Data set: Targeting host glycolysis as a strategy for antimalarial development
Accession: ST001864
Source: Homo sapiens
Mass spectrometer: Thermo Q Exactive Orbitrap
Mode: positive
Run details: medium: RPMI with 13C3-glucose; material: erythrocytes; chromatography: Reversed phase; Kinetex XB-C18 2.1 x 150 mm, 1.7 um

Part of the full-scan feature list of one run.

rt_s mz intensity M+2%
71 84.045 7.5e6 -
71 222.037 7.3e6 -
71 219.027 6.8e6 -
71 249.156 1.9e6 -
71 113.108 1.9e6 -
71 149.023 1.9e6 -
71 126.022 1.4e6 -
71 104.071 1.1e6 -
71 114.055 9.8e5 -
71 85.029 9.6e5 -
71 475.091 8.2e5 -
71 472.081 7.7e5 -
71 119.084 6.5e5 -
71 329.585 5.9e5 -
71 323.144 4.7e5 -
71 135.102 3.7e5 -
71 112.062 3.2e5 -
71 87.045 3.1e5 -
71 115.051 3.0e5 -
72 79.022 7.6e8 -
72 116.071 8.3e7 -
72 140.068 1.1e7 -
72 70.066 5.9e6 -
72 138.055 4.1e6 -
72 122.027 2.2e6 -
72 244.079 1.5e6 -
72 127.087 5.2e5 -
72 176.128 5.1e5 -
72 148.004 4.2e5 -
72 235.075 3.4e5 -
73 204.123 6.8e7 -
73 160.133 2.4e7 -
73 144.102 2.4e7 -
73 192.160 1.3e7 -
73 203.139 4.6e6 -
73 249.243 4.0e6 -
73 186.112 2.5e6 -
73 214.141 2.2e6 -
73 188.128 1.8e6 -
73 354.169 1.6e6 -
